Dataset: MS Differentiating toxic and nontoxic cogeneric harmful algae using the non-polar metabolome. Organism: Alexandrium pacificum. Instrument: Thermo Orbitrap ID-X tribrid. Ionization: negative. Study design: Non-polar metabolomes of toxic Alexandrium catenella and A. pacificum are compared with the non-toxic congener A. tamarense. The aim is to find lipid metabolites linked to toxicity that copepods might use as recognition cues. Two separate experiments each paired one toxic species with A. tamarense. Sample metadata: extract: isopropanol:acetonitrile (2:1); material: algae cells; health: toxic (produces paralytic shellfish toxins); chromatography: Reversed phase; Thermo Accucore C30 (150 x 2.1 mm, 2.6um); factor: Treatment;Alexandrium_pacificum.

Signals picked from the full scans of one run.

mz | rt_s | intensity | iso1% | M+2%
1043.789 | 398 | 1.3e5 | - | -
170.833 | 398 | 4.5e5 | - | -
826.665 | 398 | 3.9e5 | 31 | 13
172.830 | 398 | 2.4e5 | - | -
953.713 | 398 | 2.3e5 | 66 | -
168.836 | 398 | 2.3e5 | - | -
593.551 | 398 | 1.8e5 | - | -
231.932 | 398 | 1.6e5 | - | -
897.540 | 398 | 1.5e5 | 53 | -
1011.571 | 398 | 1.5e5 | - | -
1088.755 | 398 | 1.3e5 | - | -
927.697 | 399 | 4.7e5 | 55 | -
1372.763 | 399 | 4.3e5 | 75 | 35
695.547 | 399 | 3.3e5 | 51 | -
674.886 | 399 | 3.3e5 | 94 | -
1025.587 | 399 | 2.1e5 | 86 | -
1149.763 | 399 | 2.1e5 | 74 | -
898.691 | 399 | 2.0e5 | 52 | -
1437.886 | 399 | 1.8e5 | 85 | -
1028.569 | 399 | 1.8e5 | - | -
1025.731 | 399 | 1.7e5 | - | -
1169.919 | 399 | 1.6e5 | 110 | -
1269.827 | 399 | 1.4e5 | - | -
1125.762 | 399 | 7.7e5 | 96 | 36
1073.731 | 399 | 4.6e5 | 68 | -
777.662 | 399 | 3.4e5 | 40 | -
851.677 | 399 | 2.8e5 | 57 | -
1078.710 | 399 | 2.7e5 | 86 | 37
1033.724 | 399 | 2.4e5 | 76 | -
805.631 | 399 | 1.3e5 | - | -
825.662 | 400 | 7.3e5 | - | -
704.584 | 400 | 5.9e5 | 55 | -
1079.714 | 400 | 2.2e5 | 45 | -
197.808 | 400 | 1.8e5 | - | -
1029.538 | 400 | 1.5e5 | - | -
195.811 | 400 | 1.4e5 | - | -
1143.701 | 401 | 7.4e5 | 69 | 22
803.750 | 401 | 2.8e5 | - | -
1409.894 | 401 | 3.8e5 | - | -
719.692 | 402 | 3.5e5 | 57 | -
1469.367 | 402 | 3.1e5 | 119 | 105
1039.746 | 402 | 2.8e5 | 78 | -
1039.702 | 402 | 1.8e5 | 83 | -
924.707 | 402 | 1.8e5 | 63 | -
633.582 | 402 | 1.8e5 | 52 | -
799.646 | 403 | 5.5e5 | 58 | 21
1359.879 | 403 | 3.4e5 | 92 | 38
1483.944 | 403 | 1.9e5 | 78 | 48
724.610 | 403 | 2.8e5 | 42 | -
971.720 | 403 | 1.3e5 | 84 | -
1270.824 | 404 | 5.5e5 | 82 | 32
946.692 | 404 | 3.6e5 | 70 | 29
705.576 | 404 | 6.5e5 | 48 | -
1045.805 | 404 | 5.0e5 | 71 | 17
1021.736 | 404 | 3.5e5 | 89 | -
896.686 | 404 | 1.5e5 | - | -
173.435 | 404 | 1.4e5 | - | -
903.636 | 405 | 1.7e5 | 71 | -
975.694 | 405 | 1.4e5 | 47 | -
961.511 | 405 | 1.4e5 | 86 | 46
1001.697 | 406 | 5.4e5 | 66 | -
827.677 | 406 | 4.6e5 | - | -
1045.532 | 406 | 4.1e5 | 88 | 47
856.689 | 406 | 3.0e5 | 62 | -
1104.747 | 406 | 2.0e5 | 44 | -
1245.825 | 406 | 1.5e5 | 86 | -
1119.779 | 406 | 1.3e5 | 56 | -
1409.894 | 406 | 8.2e5 | 94 | 39
720.371 | 406 | 3.3e5 | 44 | -
901.549 | 406 | 2.3e5 | 68 | -
829.684 | 406 | 1.3e5 | - | -
887.699 | 407 | 4.6e5 | 69 | 19
861.683 | 407 | 4.4e5 | 60 | -
912.707 | 407 | 1.3e5 | - | -
1543.387 | 407 | 1.7e5 | - | -
1544.386 | 408 | 2.8e5 | 107 | 93
959.740 | 408 | 1.2e5 | - | -
1309.863 | 408 | 3.9e5 | 71 | 37
1281.831 | 408 | 3.5e5 | 62 | 29
905.640 | 408 | 2.5e5 | 60 | -
1033.724 | 409 | 2.2e5 | 71 | -
944.742 | 409 | 1.6e5 | 51 | -
1193.750 | 409 | 5.2e5 | 90 | 36
955.740 | 409 | 1.6e5 | - | -
829.693 | 410 | 8.4e5 | 59 | 19
921.704 | 410 | 2.0e5 | 58 | -
577.556 | 410 | 1.9e5 | 40 | -
607.603 | 410 | 1.8e5 | 50 | -
978.713 | 410 | 1.8e5 | - | -
855.709 | 410 | 1.7e5 | 66 | -
817.647 | 410 | 1.6e5 | - | -
889.823 | 410 | 1.5e5 | 71 | -
947.720 | 410 | 1.5e5 | 51 | -
1056.773 | 410 | 1.4e5 | 72 | -
738.625 | 410 | 1.2e5 | - | -
684.547 | 411 | 7.6e5 | - | -
828.681 | 411 | 3.0e5 | - | -
231.932 | 411 | 2.9e5 | - | -
957.683 | 411 | 2.8e5 | 59 | -
1005.756 | 411 | 2.8e5 | 67 | -
647.598 | 411 | 2.5e5 | 39 | -
791.750 | 411 | 2.3e5 | 52 | -
158.975 | 411 | 2.2e5 | - | -
861.792 | 411 | 2.0e5 | 59 | 29
817.766 | 411 | 2.0e5 | 75 | -
831.781 | 411 | 1.9e5 | 70 | -
701.549 | 411 | 1.8e5 | - | -
977.709 | 411 | 1.8e5 | - | -
1093.718 | 411 | 1.7e5 | - | -
593.587 | 411 | 1.6e5 | - | -
649.614 | 411 | 1.5e5 | 37 | -
719.720 | 411 | 1.5e5 | - | -
509.495 | 411 | 1.3e5 | 52 | -
945.850 | 411 | 1.3e5 | 51 | -
991.746 | 411 | 1.3e5 | 85 | -
689.682 | 411 | 3.7e5 | 62 | -
775.755 | 411 | 3.6e5 | 54 | 25
805.766 | 411 | 2.9e5 | 57 | -
765.619 | 411 | 2.2e5 | 59 | -
819.781 | 411 | 1.5e5 | - | -
607.567 | 411 | 1.5e5 | - | -
1057.712 | 411 | 1.5e5 | 79 | -
847.776 | 411 | 1.4e5 | 79 | -
495.479 | 411 | 1.4e5 | - | -
711.559 | 411 | 1.4e5 | - | -
523.511 | 411 | 1.3e5 | - | -
747.724 | 412 | 8.9e5 | 50 | 14
1183.768 | 412 | 6.9e5 | 86 | 30
1171.732 | 412 | 5.1e5 | 66 | 32
845.797 | 412 | 3.3e5 | 67 | -
789.771 | 412 | 3.2e5 | 43 | -
1028.728 | 412 | 2.6e5 | - | -
787.755 | 412 | 2.5e5 | 59 | -
1196.842 | 412 | 2.4e5 | 55 | 29
173.436 | 412 | 1.6e5 | - | -
903.839 | 412 | 1.5e5 | 51 | -
805.657 | 412 | 1.5e5 | - | -
820.785 | 412 | 1.3e5 | - | -
661.614 | 412 | 1.3e5 | - | -
607.578 | 412 | 5.8e5 | 45 | -
293.176 | 412 | 3.8e5 | 22 | -
926.723 | 412 | 3.7e5 | 58 | 18
1177.793 | 412 | 3.4e5 | 76 | 33
1335.878 | 412 | 2.9e5 | 77 | -
1665.958 | 412 | 2.0e5 | - | -
1617.405 | 412 | 1.6e5 | 131 | -
914.731 | 412 | 1.5e5 | 68 | -
1128.781 | 413 | 5.7e5 | 38 | -
1222.857 | 413 | 4.7e5 | 77 | 31
1027.725 | 413 | 3.9e5 | - | -
1077.762 | 414 | 3.6e5 | 74 | -
952.738 | 414 | 1.6e5 | 69 | -
1106.788 | 414 | 1.3e5 | 76 | -
879.709 | 414 | 4.8e5 | 58 | 19
905.725 | 414 | 3.1e5 | 54 | 19
1029.730 | 414 | 2.6e5 | 49 | -
1210.857 | 415 | 4.5e5 | 78 | 28
805.693 | 415 | 2.5e5 | 62 | -
1071.701 | 415 | 1.6e5 | 62 | -
1052.790 | 415 | 1.5e5 | 74 | -
170.833 | 416 | 1.5e5 | - | -
621.582 | 416 | 1.4e5 | - | -
761.739 | 416 | 2.7e5 | 68 | -
859.751 | 416 | 2.4e5 | 74 | 26
723.578 | 416 | 1.4e5 | 50 | -
697.579 | 416 | 1.4e5 | - | -
159.975 | 416 | 1.4e5 | - | -
1236.873 | 417 | 7.5e5 | 68 | 31
1031.745 | 417 | 3.4e5 | 65 | -
1222.909 | 417 | 2.4e5 | 76 | 35
959.699 | 417 | 2.4e5 | 67 | 30
1073.836 | 417 | 2.0e5 | 70 | -
591.572 | 417 | 1.8e5 | 51 | -
885.767 | 417 | 1.7e5 | 63 | -
248.961 | 418 | 2.0e5 | - | -
985.714 | 419 | 2.3e5 | 69 | 26
1262.940 | 419 | 2.2e5 | 84 | 32
1003.746 | 419 | 1.7e5 | 69 | -
1337.894 | 419 | 1.5e5 | 52 | -
940.738 | 419 | 1.4e5 | 57 | -
956.742 | 419 | 1.3e5 | 41 | -
1040.791 | 421 | 5.3e5 | 65 | 22
1537.901 | 421 | 4.1e5 | 104 | 57
945.739 | 421 | 2.2e5 | 30 | -
1014.775 | 421 | 1.3e5 | 75 | -
944.735 | 421 | 2.0e5 | - | -
1766.445 | 421 | 1.7e5 | 122 | 108
1036.783 | 421 | 1.7e5 | 69 | -
993.762 | 421 | 1.3e5 | 65 | -
665.620 | 422 | 1.5e5 | 60 | -
967.746 | 422 | 1.3e5 | - | -
1121.750 | 422 | 4.6e5 | 76 | 28
1094.838 | 422 | 1.9e5 | 71 | 29
1185.784 | 423 | 5.3e5 | 75 | 25
945.683 | 423 | 3.5e5 | 55 | 18
748.403 | 423 | 2.3e5 | 34 | -
831.709 | 423 | 2.0e5 | 51 | -
731.729 | 423 | 2.0e5 | 61 | -
833.797 | 423 | 1.3e5 | - | -
924.731 | 423 | 2.4e5 | 48 | -
975.751 | 423 | 1.7e5 | 47 | -
1011.730 | 423 | 1.3e5 | - | -
1147.765 | 424 | 2.1e5 | 51 | -
1105.793 | 424 | 1.7e5 | 73 | 34
1273.812 | 424 | 1.5e5 | 89 | 46
1028.791 | 424 | 4.0e5 | 59 | 28
1231.840 | 424 | 2.7e5 | 74 | 24
1083.832 | 425 | 1.7e5 | - | -
1111.768 | 426 | 3.2e5 | 80 | 45
1148.810 | 426 | 1.6e5 | 63 | -
954.754 | 426 | 1.4e5 | 54 | -
1137.783 | 426 | 1.4e5 | 70 | -
958.751 | 426 | 1.3e5 | 68 | -
1034.788 | 427 | 6.1e5 | 70 | 27
829.802 | 427 | 1.3e5 | - | -
789.771 | 427 | 3.7e5 | 60 | 20
712.578 | 427 | 1.6e5 | - | -
1263.831 | 427 | 1.5e5 | 64 | 27
817.802 | 427 | 1.3e5 | 68 | -
713.574 | 428 | 6.3e5 | 43 | 13
933.756 | 428 | 3.3e5 | 63 | 23
759.760 | 428 | 5.4e5 | 50 | -
609.594 | 428 | 4.2e5 | 40 | -
926.746 | 428 | 2.6e5 | 63 | -
1060.804 | 428 | 1.5e5 | 70 | -
887.783 | 429 | 2.1e5 | 71 | 30
957.725 | 429 | 1.2e5 | 59 | -
1060.768 | 429 | 3.0e5 | 59 | 31
1915.480 | 429 | 1.3e5 | 113 | 75
1037.780 | 430 | 1.7e5 | 66 | -
1162.825 | 430 | 1.5e5 | 76 | -
913.798 | 430 | 1.5e5 | 76 | -
1565.931 | 430 | 2.9e5 | 126 | 57
1067.827 | 433 | 1.5e5 | - | -
158.975 | 434 | 4.5e5 | - | -
1108.854 | 434 | 2.1e5 | 74 | 34
922.402 | 434 | 5.2e5 | 46 | -
1465.900 | 434 | 2.3e5 | 80 | 48
928.762 | 436 | 1.9e5 | 63 | -
780.673 | 436 | 1.4e5 | 54 | -
1624.151 | 437 | 2.0e5 | 104 | 50
1056.822 | 437 | 1.7e5 | 54 | -
1082.838 | 437 | 3.8e5 | 55 | 24
978.777 | 438 | 2.1e5 | 73 | 21
1113.783 | 438 | 2.9e5 | 68 | 33
878.746 | 442 | 2.1e5 | 56 | -
1096.854 | 442 | 2.2e5 | 94 | 31
831.818 | 442 | 1.3e5 | 61 | -
248.961 | 443 | 4.4e5 | - | -
1011.773 | 444 | 2.0e5 | 57 | -
1523.054 | 444 | 1.8e5 | 97 | 52
873.683 | 444 | 1.5e5 | 45 | -
1485.976 | 444 | 1.3e5 | 85 | 50
231.932 | 447 | 1.3e5 | - | -
1108.854 | 448 | 1.8e5 | 64 | 23
1411.959 | 449 | 4.8e5 | 75 | 37
1453.931 | 449 | 2.6e5 | 98 | 40
1588.085 | 449 | 1.7e5 | 95 | 57
801.807 | 450 | 2.1e5 | 64 | -
904.762 | 451 | 2.1e5 | 52 | -
930.778 | 451 | 1.4e5 | 54 | -
880.740 | 452 | 4.3e5 | 57 | 18
950.433 | 452 | 2.1e5 | 58 | -
1488.054 | 453 | 1.9e5 | 101 | 43
1514.069 | 454 | 2.3e5 | 93 | 54
1477.146 | 457 | 2.4e5 | 103 | 58
906.777 | 458 | 2.2e5 | 83 | 24
1435.992 | 459 | 3.3e5 | 104 | 51
1540.085 | 459 | 1.6e5 | 82 | 66
1502.069 | 461 | 1.5e5 | 84 | 48
1019.845 | 462 | 2.2e5 | 77 | 28
1616.116 | 462 | 1.7e5 | 97 | 55
1481.962 | 462 | 1.2e5 | 113 | 67
1439.991 | 463 | 2.3e5 | 115 | 61
995.735 | 465 | 2.5e5 | 71 | 27
1516.085 | 468 | 6.3e5 | 102 | 47
1542.101 | 469 | 1.6e5 | 87 | 55
1530.101 | 476 | 1.3e5 | 104 | 67
1644.169 | 477 | 2.2e5 | - | -
747.609 | 477 | 2.7e5 | 55 | -
1363.992 | 481 | 1.5e5 | 100 | -
1645.174 | 482 | 2.1e5 | - | -
1544.116 | 483 | 1.4e5 | 100 | 59
257.052 | 496 | 2.1e5 | - | -
949.751 | 496 | 1.5e5 | 63 | 25
299.099 | 497 | 6.7e5 | - | -
345.104 | 497 | 3.4e5 | - | -
180.973 | 497 | 3.1e5 | - | -
259.002 | 497 | 1.4e5 | - | -
520.911 | 503 | 1.7e5 | - | -
341.004 | 504 | 1.8e5 | - | -
469.030 | 504 | 1.5e5 | - | -
158.975 | 505 | 1.9e5 | - | -
520.911 | 516 | 1.6e5 | - | -
405.017 | 522 | 1.8e5 | - | -
308.998 | 522 | 1.5e5 | - | -
204.989 | 522 | 1.4e5 | - | -
192.989 | 522 | 1.4e5 | - | -
316.948 | 528 | 4.4e5 | - | -
452.923 | 528 | 3.8e5 | - | -
520.911 | 530 | 2.0e5 | - | -
1337.869 | 532 | 1.3e5 | 107 | 52
323.013 | 535 | 1.6e5 | - | -
452.923 | 541 | 4.5e5 | 11 | -
520.911 | 541 | 3.1e5 | - | -
442.894 | 541 | 1.5e5 | - | -
588.897 | 542 | 1.7e5 | - | -
473.005 | 548 | 1.3e5 | - | -
358.994 | 549 | 1.5e5 | - | -
341.145 | 550 | 1.3e5 | - | -
384.935 | 551 | 4.2e5 | - | -
487.020 | 551 | 1.6e5 | - | -
373.010 | 553 | 2.0e5 | - | -
368.999 | 565 | 1.3e5 | - | -
355.019 | 567 | 1.6e5 | - | -
423.007 | 590 | 1.6e5 | - | -
483.009 | 590 | 1.3e5 | - | -
593.082 | 591 | 2.2e5 | - | -
455.014 | 595 | 1.7e5 | - | -
391.001 | 596 | 1.6e5 | - | -
437.023 | 598 | 1.6e5 | - | -
505.011 | 601 | 1.5e5 | - | -
704.815 | 667 | 1.3e5 | - | -
580.865 | 669 | 1.3e5 | - | -
636.827 | 673 | 1.6e5 | - | -
510.882 | 678 | 3.4e5 | - | -
772.802 | 679 | 1.4e5 | - | -
306.919 | 683 | 1.8e5 | - | -
646.856 | 687 | 3.5e5 | - | -
442.894 | 689 | 2.8e5 | - | -
714.844 | 690 | 3.5e5 | - | -
374.906 | 693 | 2.2e5 | - | -
578.868 | 695 | 3.5e5 | 8 | -
850.819 | 702 | 2.3e5 | 16 | 33
918.806 | 702 | 2.2e5 | - | -
782.831 | 702 | 3.2e5 | - | -
986.794 | 702 | 1.6e5 | - | -
787.846 | 702 | 1.3e5 | 29 | -
928.835 | 704 | 6.4e5 | - | -
996.823 | 704 | 4.5e5 | 21 | -
1064.810 | 704 | 3.5e5 | 21 | -
758.866 | 704 | 3.0e5 | - | -
826.854 | 704 | 2.2e5 | - | -
1132.798 | 704 | 2.1e5 | - | -
1200.785 | 704 | 2.0e5 | 29 | -
894.841 | 704 | 1.7e5 | - | -
355.019 | 704 | 1.6e5 | - | -
1268.773 | 704 | 1.5e5 | - | -
1030.817 | 705 | 1.8e5 | - | -
962.829 | 705 | 1.6e5 | - | -
844.595 | 705 | 2.9e5 | 55 | -
367.264 | 705 | 2.0e5 | - | -
429.267 | 705 | 1.9e5 | - | -
291.008 | 705 | 1.7e5 | - | -
451.039 | 705 | 1.3e5 | - | -
180.973 | 707 | 2.6e5 | - | -
690.879 | 707 | 2.4e5 | - | -
589.901 | 707 | 1.4e5 | - | -
158.975 | 712 | 8.3e5 | - | -
